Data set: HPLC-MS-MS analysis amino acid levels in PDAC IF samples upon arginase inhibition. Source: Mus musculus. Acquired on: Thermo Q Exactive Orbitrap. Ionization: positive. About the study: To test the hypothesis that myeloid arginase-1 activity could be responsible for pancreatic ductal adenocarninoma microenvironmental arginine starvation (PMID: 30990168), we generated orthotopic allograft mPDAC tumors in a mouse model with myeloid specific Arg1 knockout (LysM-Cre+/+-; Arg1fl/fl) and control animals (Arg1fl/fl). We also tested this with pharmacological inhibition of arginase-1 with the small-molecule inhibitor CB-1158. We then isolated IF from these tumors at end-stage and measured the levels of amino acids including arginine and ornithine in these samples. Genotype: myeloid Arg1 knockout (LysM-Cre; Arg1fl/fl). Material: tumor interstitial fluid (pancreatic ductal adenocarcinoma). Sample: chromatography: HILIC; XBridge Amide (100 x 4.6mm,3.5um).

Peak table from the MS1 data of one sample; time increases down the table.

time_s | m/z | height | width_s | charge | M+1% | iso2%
460 | 218.0334 | 2.2e5 | 27 | - | - | -
460 | 306.0804 | 2.2e5 | 10 | - | - | -
460 | 157.0712 | 2.0e5 | 11 | - | - | -
460 | 234.9166 | 1.8e5 | 20 | - | - | -
460 | 185.0210 | 1.8e5 | 30 | - | - | -
460 | 254.0398 | 1.2e5 | 7 | - | - | -
460 | 140.0443 | 1.2e5 | 14 | - | - | -
460 | 151.0578 | 1.1e5 | 9 | - | - | -
460 | 75.0570 | 1.1e5 | 119 | - | - | -
460 | 317.0478 | 1.1e5 | 7 | - | - | -
460 | 298.0122 | 1.0e5 | 8 | - | - | -
460 | 157.0642 | 1.0e5 | 7 | - | - | -
460 | 157.0783 | 9.8e4 | 11 | - | - | -
460 | 300.1202 | 9.8e4 | 7 | - | - | -
460 | 276.0220 | 9.5e4 | 7 | - | - | -
460 | 285.9816 | 9.3e4 | 7 | - | - | -
460 | 259.0599 | 8.7e4 | 30 | - | - | -
460 | 224.0876 | 8.1e4 | 18 | - | - | -
460 | 158.9959 | 8.1e4 | 30 | - | - | -
460 | 373.9982 | 7.4e4 | 7 | - | - | -
460 | 239.9766 | 6.7e4 | 23 | - | - | -
460 | 96.9276 | 6.4e4 | 17 | - | - | -
460 | 358.0241 | 6.3e4 | 10 | - | - | -
460 | 311.0342 | 6.3e4 | 8 | - | - | -
460 | 62.9819 | 6.0e4 | 18 | - | - | -
460 | 185.0588 | 5.7e4 | 16 | - | - | -
460 | 245.0423 | 5.7e4 | 21 | - | - | -
460 | 227.0692 | 4.7e4 | 11 | - | - | -
460 | 333.0217 | 4.7e4 | 7 | - | - | -
460 | 270.9824 | 4.6e4 | 16 | - | - | -
462 | 118.0784 | 4.9e5 | 7 | - | - | -
462 | 177.1367 | 4.7e5 | 14 | - | - | -
462 | 118.0770 | 3.3e5 | 6 | - | - | -
462 | 104.0527 | 2.9e5 | 11 | - | - | -
462 | 260.0438 | 2.7e5 | 28 | - | - | -
462 | 225.0715 | 2.2e5 | 30 | - | - | -
462 | 242.0524 | 2.1e5 | 30 | - | - | -
462 | 225.9696 | 2.0e5 | 10 | - | - | -
462 | 291.9957 | 1.4e5 | 8 | - | - | -
462 | 247.0037 | 7.6e4 | 8 | - | - | -
462 | 127.1229 | 6.7e4 | 33 | - | - | -
462 | 82.0263 | 6.1e4 | 42 | - | - | -
462 | 222.0133 | 5.1e4 | 17 | - | - | -
462 | 270.0077 | 4.6e4 | 7 | - | - | -
462 | 66.0339 | 4.0e4 | 23 | - | - | -
463 | 157.0390 | 1.7e5 | 11 | - | - | -
463 | 181.0946 | 1.6e5 | 10 | - | - | -
463 | 223.0579 | 1.6e5 | 34 | - | - | -
463 | 245.1493 | 1.4e5 | 18 | - | - | -
463 | 128.9532 | 1.3e5 | 17 | - | - | -
463 | 328.3512 | 1.1e5 | 9 | - | - | -
463 | 332.3011 | 8.3e4 | 10 | - | - | -
463 | 80.9930 | 8.1e4 | 25 | - | - | -
463 | 275.2435 | 7.8e4 | 9 | - | - | -
463 | 248.0259 | 7.3e4 | 7 | - | - | -
463 | 121.9694 | 6.0e4 | 11 | - | - | -
463 | 277.1044 | 5.4e4 | 18 | - | - | -
463 | 161.9926 | 5.4e4 | 18 | - | - | -
464 | 216.0538 | 4.9e5 | 10 | - | - | -
464 | 294.9287 | 3.1e5 | 21 | - | - | -
464 | 238.0447 | 2.6e5 | 10 | - | - | -
464 | 298.0569 | 2.3e5 | 13 | - | - | -
464 | 255.1840 | 2.0e5 | 10 | - | - | -
464 | 117.4903 | 1.6e5 | 11 | - | - | -
464 | 118.6860 | 1.6e5 | 11 | - | - | -
464 | 360.9573 | 1.1e5 | 15 | - | - | -
464 | 296.9270 | 6.9e4 | 15 | - | - | -
464 | 304.0737 | 6.5e4 | 7 | - | - | -
466 | 222.0708 | 4.7e5 | 11 | - | - | -
466 | 176.1472 | 3.0e5 | 15 | - | - | -
466 | 206.0771 | 1.9e5 | 37 | - | - | -
466 | 314.0303 | 1.8e5 | 10 | - | - | -
466 | 118.6872 | 1.6e5 | 9 | - | - | -
466 | 284.9718 | 1.6e5 | 15 | - | - | -
466 | 276.0749 | 1.5e5 | 11 | - | - | -
466 | 207.9977 | 1.5e5 | 9 | - | - | -
466 | 300.9457 | 1.4e5 | 18 | - | - | -
466 | 223.0080 | 1.3e5 | 21 | - | - | -
466 | 223.9719 | 1.1e5 | 6 | - | - | -
466 | 364.2445 | 1.1e5 | 10 | - | - | -
466 | 396.0331 | 9.1e4 | 9 | - | - | -
466 | 192.0237 | 9.0e4 | 7 | - | - | -
466 | 336.0218 | 7.2e4 | 9 | - | - | -
466 | 110.0600 | 6.4e4 | 23 | - | - | -
466 | 152.0704 | 6.0e4 | 30 | - | - | -
466 | 497.4784 | 5.5e4 | 24 | - | - | -
466 | 320.0473 | 5.2e4 | 7 | - | - | -
467 | 118.1004 | 4.7e5 | 11 | - | - | -
467 | 186.9952 | 4.3e5 | 20 | - | - | -
467 | 204.1083 | 3.6e5 | 7 | - | - | -
467 | 196.9520 | 3.3e5 | 24 | - | - | -
467 | 145.0991 | 3.0e5 | 7 | - | - | -
467 | 182.0577 | 2.6e5 | 11 | - | - | -
467 | 118.0742 | 2.5e5 | 4 | - | - | -
467 | 343.1834 | 2.2e5 | 7 | - | - | -
467 | 240.1089 | 2.0e5 | 14 | - | - | -
467 | 204.1054 | 2.0e5 | 10 | - | - | -
467 | 199.9988 | 1.9e5 | 31 | - | - | -
467 | 184.0452 | 1.8e5 | 27 | - | - | -
467 | 359.1568 | 1.7e5 | 6 | - | - | -
467 | 166.0514 | 1.2e5 | 37 | - | - | -
467 | 224.1126 | 8.9e4 | 17 | - | - | -
467 | 118.0500 | 8.7e4 | 14 | - | - | -
467 | 188.1280 | 7.8e4 | 13 | - | - | -
467 | 227.1020 | 5.7e4 | 10 | - | - | -
467 | 256.0166 | 5.3e4 | 7 | - | - | -
469 | 183.0052 | 4.7e5 | 8 | - | - | -
469 | 167.0313 | 4.6e5 | 8 | - | - | -
469 | 205.9610 | 4.6e5 | 8 | - | - | -
469 | 189.0866 | 4.3e5 | 8 | - | - | -
469 | 324.0813 | 4.3e5 | 8 | 1 | 18 | -
469 | 138.9381 | 4.2e5 | 21 | - | - | -
469 | 199.0010 | 3.8e5 | 30 | - | - | -
469 | 118.0711 | 3.3e5 | 15 | - | - | -
469 | 104.0705 | 3.3e5 | 86 | - | - | -
469 | 180.9781 | 3.3e5 | 24 | - | - | -
469 | 174.0136 | 3.2e5 | 8 | - | - | -
469 | 308.1075 | 2.9e5 | 10 | - | - | -
469 | 85.0277 | 2.7e5 | 10 | - | - | -
469 | 183.0613 | 2.6e5 | 33 | - | - | -
469 | 158.0123 | 1.7e5 | 28 | - | - | -
469 | 130.0500 | 1.7e5 | 20 | - | - | -
469 | 154.1335 | 1.6e5 | 11 | - | - | -
469 | 176.1456 | 1.5e5 | 15 | - | - | -
469 | 201.0262 | 1.5e5 | 27 | - | - | -
469 | 269.0441 | 1.4e5 | 8 | - | - | -
469 | 302.0902 | 1.4e5 | 10 | - | - | -
469 | 340.0547 | 1.2e5 | 7 | - | - | -
469 | 384.0924 | 1.1e5 | 8 | - | - | -
469 | 206.0272 | 1.1e5 | 24 | - | - | -
469 | 343.1167 | 1.0e5 | 10 | - | - | -
469 | 297.9904 | 1.0e5 | 17 | - | - | -
469 | 376.9315 | 9.4e4 | 15 | - | - | -
469 | 137.9434 | 8.4e4 | 18 | - | - | -
469 | 183.0243 | 7.3e4 | 30 | - | - | -
469 | 339.0167 | 7.3e4 | 24 | - | - | -
469 | 268.9981 | 7.2e4 | 18 | - | - | -
469 | 174.1125 | 5.9e4 | 7 | - | - | -
469 | 113.0708 | 5.8e4 | 66 | - | - | -
469 | 263.9202 | 5.5e4 | 6 | - | - | -
470 | 199.0388 | 6.6e5 | 33 | - | - | -
470 | 205.1207 | 4.4e5 | 8 | - | - | -
470 | 247.2011 | 3.2e5 | 8 | - | - | -
470 | 407.2377 | 2.9e5 | 8 | - | - | -
470 | 252.0458 | 2.7e5 | 8 | - | - | -
470 | 211.0686 | 1.8e5 | 8 | - | - | -
470 | 411.1172 | 1.6e5 | 11 | - | - | -
470 | 227.0428 | 1.4e5 | 8 | - | - | -
470 | 104.0930 | 1.3e5 | 10 | - | - | -
470 | 147.0439 | 1.2e5 | 7 | - | - | -
470 | 268.0198 | 9.8e4 | 6 | - | - | -
470 | 62.0602 | 9.4e4 | 44 | - | - | -
470 | 257.9927 | 9.4e4 | 7 | - | - | -
470 | 219.0173 | 6.2e4 | 24 | - | - | -
470 | 182.0253 | 6.0e4 | 27 | - | - | -
470 | 400.0665 | 4.5e4 | 6 | - | - | -
471 | 123.0440 | 2.6e5 | 13 | - | - | -
471 | 193.9980 | 2.4e5 | 7 | - | - | -
471 | 168.0638 | 2.0e5 | 8 | - | - | -
471 | 236.0717 | 1.7e5 | 6 | - | - | -
471 | 286.1047 | 1.2e5 | 5 | - | - | -
471 | 280.0490 | 8.7e4 | 5 | - | - | -
471 | 75.0553 | 4.9e4 | 42 | - | - | -
473 | 162.0499 | 5.3e5 | 8 | - | - | -
473 | 229.1542 | 4.4e5 | 10 | - | - | -
473 | 130.0672 | 3.4e5 | 11 | - | - | -
473 | 184.0378 | 3.1e5 | 8 | - | - | -
473 | 187.9578 | 1.1e5 | 9 | - | - | -
473 | 203.9317 | 1.1e5 | 7 | - | - | -
473 | 100.1120 | 1.0e5 | 41 | - | - | -
473 | 290.0755 | 8.9e4 | 5 | - | - | -
473 | 194.1124 | 8.9e4 | 8 | - | - | -
473 | 211.0120 | 8.5e4 | 6 | - | - | -
473 | 200.0120 | 8.3e4 | 6 | - | - | -
473 | 244.2016 | 7.6e4 | 7 | - | - | -
473 | 173.0812 | 7.3e4 | 7 | - | - | -
473 | 74.0236 | 4.9e4 | 7 | - | - | -
474 | 307.0952 | 4.8e5 | 9 | - | - | -
474 | 90.0913 | 3.3e5 | 69 | - | - | -
474 | 310.9739 | 2.8e5 | 7 | - | - | -
474 | 435.9889 | 2.4e5 | 6 | - | - | -
474 | 127.0759 | 2.0e5 | 8 | - | - | -
474 | 294.9999 | 1.9e5 | 7 | - | - | -
474 | 261.9455 | 1.3e5 | 6 | - | - | -
474 | 326.9477 | 7.2e4 | 16 | - | - | -
474 | 286.9978 | 7.1e4 | 6 | - | - | -
474 | 171.0762 | 6.5e4 | 14 | - | - | -
476 | 317.1224 | 6.1e5 | 9 | - | - | -
476 | 198.0870 | 2.8e5 | 7 | - | - | -
476 | 306.0478 | 1.6e5 | 9 | - | - | -
476 | 420.0141 | 1.5e5 | 6 | - | - | -
476 | 419.3144 | 1.1e5 | 11 | - | - | -
476 | 287.0480 | 9.1e4 | 13 | - | - | -
476 | 160.1160 | 9.0e4 | 83 | - | - | -
476 | 76.0878 | 8.6e4 | 11 | - | - | -
476 | 368.1145 | 8.3e4 | 9 | - | - | -
476 | 191.1109 | 6.0e4 | 7 | - | - | -
477 | 189.0301 | 5.1e5 | 17 | - | - | -
477 | 141.0654 | 3.3e5 | 14 | - | - | -
477 | 400.0277 | 2.8e5 | 13 | - | - | -
477 | 104.1151 | 2.3e5 | 32 | - | - | -
477 | 204.9951 | 2.1e5 | 11 | - | - | -
477 | 265.0163 | 2.0e5 | 16 | - | - | -
477 | 244.1037 | 1.9e5 | 10 | - | - | -
477 | 165.9730 | 1.8e5 | 19 | - | - | -
477 | 288.9918 | 1.5e5 | 16 | - | - | -
477 | 399.0349 | 1.3e5 | 14 | - | - | -
477 | 332.2206 | 1.3e5 | 16 | - | - | -
477 | 184.0749 | 1.1e5 | 13 | - | - | -
477 | 288.9828 | 9.5e4 | 11 | - | - | -
477 | 332.0049 | 8.1e4 | 11 | - | - | -
477 | 264.0321 | 8.0e4 | 11 | - | - | -
479 | 395.0236 | 3.9e5 | 9 | - | - | -
479 | 126.0124 | 3.7e5 | 13 | - | - | -
479 | 104.1006 | 3.4e5 | 33 | - | - | -
479 | 60.0807 | 1.0e5 | 21 | - | - | -
479 | 230.0441 | 9.6e4 | 9 | - | - | -
479 | 396.0217 | 7.7e4 | 10 | - | - | -
480 | 80.9634 | 3.8e5 | 7 | - | - | -
480 | 252.0341 | 2.3e5 | 11 | - | - | -
480 | 103.6124 | 1.2e5 | 21 | - | - | -
480 | 64.9688 | 1.1e5 | 7 | - | - | -
480 | 74.0785 | 4.1e4 | 34 | - | - | -
481 | 330.0093 | 6.0e5 | 14 | - | - | -
481 | 165.9762 | 4.6e5 | 17 | - | - | -
481 | 125.3656 | 4.5e5 | 8 | - | - | -
481 | 126.6833 | 4.4e5 | 7 | - | - | -
481 | 261.1443 | 4.3e5 | 7 | - | - | -
481 | 168.0435 | 4.0e5 | 11 | - | - | -
481 | 270.0097 | 3.5e5 | 10 | - | - | -
481 | 332.5165 | 3.1e5 | 7 | - | - | -
481 | 416.0028 | 3.0e5 | 14 | - | - | -
481 | 104.6033 | 2.5e5 | 7 | - | - | -
481 | 103.6138 | 2.3e5 | 18 | - | - | -
481 | 185.0587 | 2.2e5 | 14 | - | - | -
481 | 144.0451 | 2.0e5 | 11 | - | - | -
481 | 144.0479 | 1.8e5 | 10 | - | - | -
481 | 164.9810 | 1.7e5 | 17 | - | - | -
481 | 447.3460 | 1.1e5 | 8 | - | - | -
481 | 392.1479 | 8.8e4 | 10 | - | - | -
481 | 62.7580 | 8.4e4 | 8 | - | - | -
481 | 183.0429 | 6.5e4 | 7 | - | - | -
483 | 257.1162 | 1.2e5 | 10 | - | - | -
483 | 186.0540 | 7.9e4 | 13 | - | - | -
486 | 491.1136 | 6.1e5 | 9 | 1 | 17 | -
486 | 104.1186 | 4.8e5 | 24 | - | - | -
486 | 497.1269 | 1.6e5 | 9 | - | - | -
487 | 106.1134 | 2.8e5 | 34 | - | - | -
487 | 207.2063 | 2.4e5 | 19 | - | - | -
487 | 372.0716 | 9.6e4 | 6 | - | - | -
489 | 117.0677 | 4.5e5 | 11 | - | - | -
489 | 121.0873 | 3.7e5 | 11 | - | - | -
489 | 176.0081 | 3.0e5 | 7 | - | - | -
489 | 160.0342 | 2.6e5 | 7 | - | - | -
489 | 140.1078 | 2.0e5 | 77 | - | - | -
489 | 124.0888 | 1.9e5 | 10 | - | - | -
489 | 157.0969 | 1.9e5 | 17 | - | - | -
489 | 388.0808 | 1.8e5 | 10 | - | - | -
489 | 214.0383 | 1.4e5 | 7 | - | - | -
489 | 163.1327 | 9.3e4 | 22 | - | - | -
489 | 244.1863 | 8.4e4 | 9 | - | - | -
489 | 205.0968 | 7.6e4 | 19 | - | - | -
489 | 274.0593 | 7.2e4 | 9 | - | - | -
490 | 255.0649 | 2.1e5 | 9 | - | - | -
490 | 269.0396 | 1.5e5 | 9 | - | - | -
490 | 285.0129 | 1.2e5 | 7 | - | - | -
490 | 182.0220 | 1.0e5 | 6 | - | - | -
490 | 215.1387 | 9.3e4 | 26 | - | - | -
490 | 163.1108 | 8.1e4 | 9 | - | - | -
490 | 106.1070 | 7.5e4 | 27 | - | - | -
492 | 377.0914 | 1.9e5 | 10 | - | - | -
492 | 317.0552 | 1.9e5 | 29 | - | - | -
492 | 116.0859 | 1.7e5 | 8 | - | - | -
492 | 116.0565 | 1.5e5 | 11 | - | - | -
492 | 84.0807 | 1.3e5 | 53 | - | - | -
492 | 204.1339 | 1.0e5 | 13 | - | - | -
492 | 259.0921 | 9.6e4 | 10 | - | - | -
492 | 224.1253 | 9.6e4 | 10 | - | - | -
492 | 393.0650 | 8.8e4 | 8 | - | - | -
492 | 97.0761 | 8.6e4 | 21 | - | - | -
492 | 142.0860 | 7.9e4 | 26 | - | - | -
492 | 109.0757 | 7.5e4 | 16 | - | - | -
492 | 344.0314 | 7.1e4 | 11 | - | - | -
492 | 221.0419 | 7.0e4 | 7 | - | - | -
492 | 164.0738 | 6.8e4 | 13 | - | - | -
492 | 419.0640 | 6.5e4 | 4 | - | - | -
492 | 156.0418 | 6.1e4 | 16 | - | - | -
492 | 206.0481 | 5.8e4 | 8 | - | - | -
492 | 256.1751 | 4.9e4 | 21 | - | - | -
492 | 153.0657 | 4.4e4 | 13 | - | - | -
493 | 104.1127 | 6.4e5 | 14 | - | - | -
493 | 205.0679 | 2.7e5 | 10 | - | - | -
493 | 104.6051 | 9.8e4 | 13 | - | - | -
493 | 262.0811 | 8.6e4 | 6 | - | - | -
493 | 207.0986 | 7.6e4 | 6 | - | - | -
493 | 116.0578 | 7.0e4 | 11 | - | - | -
493 | 84.0444 | 5.7e4 | 20 | - | - | -
493 | 309.0688 | 4.7e4 | 7 | - | - | -
493 | 407.0742 | 4.0e4 | 8 | - | - | -
493 | 152.0703 | 3.5e4 | 16 | - | - | -
493 | 170.1173 | 3.0e4 | 11 | - | - | -
494 | 497.1393 | 3.3e5 | 8 | 1 | 20 | -
494 | 104.1141 | 2.5e5 | 31 | - | - | -
494 | 141.0478 | 2.4e5 | 14 | - | - | -
494 | 288.1484 | 1.3e5 | 10 | - | - | -
494 | 104.1284 | 8.9e4 | 24 | - | - | -
494 | 156.1380 | 6.3e4 | 16 | - | - | -
494 | 293.0628 | 5.9e4 | 11 | - | - | -
494 | 278.0801 | 5.6e4 | 5 | - | - | -
494 | 399.0729 | 5.4e4 | 7 | - | - | -
494 | 208.0876 | 5.1e4 | 7 | - | - | -
496 | 459.1832 | 5.2e5 | 7 | 1 | 20 | -
496 | 104.1196 | 4.0e5 | 11 | - | - | -
496 | 481.1652 | 3.8e5 | 8 | 1 | 23 | -
496 | 279.0381 | 2.9e5 | 14 | - | - | -
496 | 127.0322 | 2.9e5 | 13 | - | - | -
496 | 231.0932 | 2.5e5 | 10 | - | - | -
496 | 279.0472 | 2.1e5 | 14 | - | - | -
496 | 104.1439 | 2.0e5 | 13 | - | - | -
496 | 104.6037 | 1.8e5 | 16 | - | - | -
496 | 104.0784 | 1.8e5 | 26 | - | - | -
496 | 103.6142 | 1.7e5 | 6 | - | - | -
496 | 320.0646 | 1.5e5 | 14 | - | - | -
496 | 224.0616 | 1.2e5 | 10 | - | - | -
496 | 104.1212 | 1.1e5 | 7 | - | - | -
496 | 339.0588 | 9.7e4 | 14 | - | - | -
496 | 448.1050 | 9.2e4 | 7 | - | - | -
496 | 334.0815 | 8.3e4 | 20 | - | - | -
496 | 196.0964 | 7.1e4 | 10 | - | - | -
496 | 415.0470 | 6.5e4 | 8 | - | - | -
496 | 277.0887 | 6.4e4 | 7 | - | - | -
496 | 180.0686 | 5.8e4 | 9 | - | - | -
496 | 272.0452 | 5.5e4 | 11 | - | - | -
496 | 163.0534 | 4.5e4 | 11 | - | - | -
496 | 359.1237 | 4.1e4 | 10 | - | - | -
496 | 256.9819 | 3.6e4 | 12 | - | - | -
496 | 67.0117 | 3.3e4 | 7 | - | - | -
496 | 96.0555 | 2.6e4 | 10 | - | - | -
497 | 203.0522 | 4.6e5 | 10 | - | - | -
497 | 219.0262 | 4.2e5 | 12 | - | - | -
497 | 263.0733 | 2.5e5 | 11 | - | - | -
497 | 104.1369 | 1.1e5 | 10 | - | - | -
497 | 290.0331 | 7.5e4 | 13 | - | - | -
497 | 124.0584 | 7.4e4 | 13 | - | - | -
497 | 211.2730 | 7.3e4 | 26 | - | - | -
497 | 178.0404 | 6.2e4 | 16 | - | - | -
497 | 263.0610 | 5.5e4 | 11 | - | - | -
497 | 140.0679 | 5.0e4 | 9 | - | - | -
497 | 65.0192 | 4.9e4 | 23 | - | - | -
497 | 326.0096 | 4.5e4 | 6 | - | - | -
497 | 146.0598 | 3.0e4 | 7 | - | - | -
497 | 176.0916 | 2.8e4 | 7 | - | - | -
498 | 104.1116 | 6.3e5 | 24 | - | - | -
498 | 189.1230 | 3.9e5 | 12 | 1 | 11 | -
498 | 198.0970 | 3.6e5 | 14 | - | - | -
498 | 104.1186 | 3.3e5 | 26 | - | - | -
498 | 227.0789 | 2.0e5 | 12 | - | - | -
498 | 211.1050 | 1.8e5 | 9 | - | - | -
498 | 289.1437 | 1.3e5 | 12 | - | - | -
498 | 453.1216 | 9.5e4 | 12 | - | - | -
498 | 247.1396 | 9.1e4 | 10 | - | - | -
498 | 283.1227 | 6.3e4 | 9 | - | - | -
498 | 180.0897 | 4.8e4 | 9 | - | - | -
498 | 184.0900 | 4.6e4 | 13 | - | - | -
498 | 228.2320 | 4.2e4 | 14 | - | - | -
498 | 310.0359 | 2.9e4 | 7 | - | - | -
500 | 431.1397 | 4.2e5 | 16 | 1 | 22 | -
500 | 96.9217 | 3.8e5 | 19 | - | - | -
500 | 112.8955 | 3.5e5 | 17 | - | - | -
500 | 80.9478 | 2.7e5 | 13 | - | - | -
500 | 104.0787 | 1.3e5 | 7 | - | - | -
500 | 98.9189 | 1.1e5 | 16 | - | - | -
500 | 82.9448 | 9.2e4 | 14 | - | - | -
500 | 203.1388 | 8.5e4 | 12 | - | - | -
500 | 143.1178 | 7.8e4 | 23 | - | - | -
500 | 288.0743 | 7.6e4 | 10 | - | - | -
500 | 252.1437 | 7.6e4 | 23 | - | - | -
500 | 112.1120 | 6.0e4 | 23 | - | - | -
500 | 145.0493 | 6.0e4 | 10 | - | - | -
500 | 274.1282 | 3.7e4 | 6 | - | - | -
500 | 173.0919 | 3.2e4 | 7 | - | - | -
500 | 171.1125 | 2.5e4 | 6 | - | - | -
502 | 176.1278 | 1.1e5 | 13 | - | - | -
502 | 143.0813 | 7.9e4 | 14 | - | - | -
503 | 282.1191 | 5.0e5 | 13 | - | - | -
503 | 160.0967 | 3.5e5 | 12 | - | - | -
503 | 469.0959 | 3.4e5 | 13 | 1 | 20 | -
503 | 180.0862 | 2.6e5 | 20 | - | - | -
503 | 89.1072 | 2.5e5 | 21 | - | - | -
503 | 348.0682 | 2.5e5 | 8 | - | - | -
503 | 129.1385 | 2.3e5 | 26 | - | - | -
503 | 167.0891 | 1.5e5 | 16 | - | - | -
503 | 106.0861 | 1.4e5 | 24 | - | - | -
503 | 320.0905 | 1.4e5 | 12 | - | - | -
503 | 247.1284 | 1.1e5 | 12 | - | - | -
503 | 60.0808 | 7.4e4 | 9 | - | - | -
503 | 198.0523 | 6.4e4 | 10 | - | - | -
503 | 245.1063 | 4.3e4 | 10 | - | - | -
503 | 117.0840 | 3.9e4 | 13 | - | - | -
503 | 189.0865 | 3.7e4 | 9 | - | - | -
